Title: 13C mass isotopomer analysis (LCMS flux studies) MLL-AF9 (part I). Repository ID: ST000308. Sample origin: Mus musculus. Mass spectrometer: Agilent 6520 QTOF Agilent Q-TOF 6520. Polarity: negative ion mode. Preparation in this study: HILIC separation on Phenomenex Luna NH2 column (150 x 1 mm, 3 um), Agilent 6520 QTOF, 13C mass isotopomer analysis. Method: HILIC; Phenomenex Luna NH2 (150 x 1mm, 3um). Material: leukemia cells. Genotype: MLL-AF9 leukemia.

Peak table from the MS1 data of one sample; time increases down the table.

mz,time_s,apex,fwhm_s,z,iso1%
330.976,1721,1.4e3,96,-,-
331.266,1722,3.1e3,58,1,31
845.622,1722,2.8e3,8,-,-
400.053,1722,2.1e3,110,-,-
915.243,1722,1.9e3,70,-,-
793.572,1722,1.5e3,117,-,-
801.134,1722,1.5e3,37,-,-
388.132,1722,1.4e3,53,-,-
862.581,1723,1.7e3,12,-,-
617.151,1723,1.6e3,25,-,-
516.152,1724,1.4e3,66,-,-
912.260,1724,1.2e3,17,-,-
617.418,1725,2.5e3,66,-,-
593.130,1725,1.7e3,66,1,53
914.244,1726,3.2e3,61,-,-
248.041,1726,1.3e3,16,-,-
664.191,1727,4.6e3,26,-,-
423.089,1727,1.5e3,6,-,-
737.207,1728,1.2e3,12,-,-
662.205,1728,1.2e3,17,-,-
719.217,1729,5.7e3,30,-,-
768.532,1729,4.3e3,136,1,54
915.586,1730,2.9e3,30,-,-
665.187,1731,5.3e3,28,1,47
289.059,1731,2.8e3,96,-,-
721.219,1731,1.9e3,28,-,-
771.543,1731,1.2e3,56,-,-
722.199,1732,2.7e3,22,1,58
303.231,1732,1.2e3,45,-,-
516.280,1733,1.2e3,51,-,-
576.495,1734,3.0e3,135,-,-
331.104,1734,1.3e3,44,-,-
466.134,1735,3.3e3,32,-,-
720.220,1735,3.0e3,26,-,-
211.078,1737,1.7e3,29,-,-
1047.214,1737,1.3e3,50,-,-
329.091,1737,1.2e3,16,-,-
446.236,1738,2.0e3,26,-,-
847.605,1738,1.6e3,11,-,-
423.092,1738,1.6e3,69,-,-
417.320,1739,3.8e3,23,1,32
394.282,1740,1.4e3,23,-,-
830.445,1740,1.3e3,7,-,-
878.592,1740,1.2e3,67,-,-
673.249,1741,3.5e3,28,1,63
575.498,1741,2.9e3,103,-,-
393.277,1743,5.8e3,20,1,30
772.547,1743,4.9e3,66,1,46
856.281,1743,2.1e3,32,-,-
675.256,1744,1.2e3,17,-,-
465.171,1746,5.0e3,5,-,-
232.925,1746,1.5e3,6,-,-
312.908,1746,1.3e3,44,-,-
543.097,1746,1.2e3,6,-,-
773.175,1747,3.2e3,12,-,-
737.218,1747,1.4e3,17,1,52
855.276,1748,4.1e3,27,-,-
330.084,1748,1.2e3,12,-,-
347.090,1749,1.3e3,14,-,-
714.187,1750,2.1e3,181,-,-
248.045,1750,1.3e3,9,-,-
700.516,1751,1.3e3,22,-,-
840.564,1752,2.4e3,55,1,32
261.055,1753,1.5e3,79,-,-
735.228,1753,1.3e3,12,-,-
913.243,1754,3.7e3,66,-,-
923.190,1754,1.6e3,51,-,-
847.615,1754,1.5e3,14,-,-
745.555,1754,1.3e3,109,-,-
1027.196,1755,5.1e3,48,1,80
922.527,1755,1.6e3,39,-,-
645.443,1756,1.2e3,59,-,-
981.151,1756,1.2e3,41,-,-
643.432,1757,2.0e3,81,-,-
921.191,1757,2.0e3,56,1,65
923.524,1757,1.7e3,39,-,-
359.116,1757,1.7e3,57,-,-
982.280,1757,1.4e3,21,1,84
303.229,1757,1.2e3,14,-,-
924.190,1757,1.2e3,56,-,-
937.497,1757,1.2e3,47,1,61
772.202,1758,2.5e3,48,-,-
173.956,1759,1.2e3,75,-,-
329.093,1760,1.3e3,22,-,-
773.182,1761,3.0e3,11,-,-
981.278,1761,1.5e3,31,-,-
735.236,1761,1.2e3,13,-,-
466.123,1762,2.8e3,4,-,-
921.523,1762,2.5e3,40,-,-
466.170,1763,1.9e3,4,-,-
868.595,1763,1.8e3,55,1,73
232.923,1763,1.6e3,68,-,-
764.540,1763,1.5e3,40,-,-
249.158,1763,1.2e3,21,-,-
769.193,1764,4.6e3,58,-,-
771.200,1764,4.2e3,47,-,-
197.808,1764,1.3e3,7,-,-
780.479,1764,1.3e3,9,-,-
982.160,1764,1.2e3,35,1,95
846.608,1765,3.0e3,58,-,-
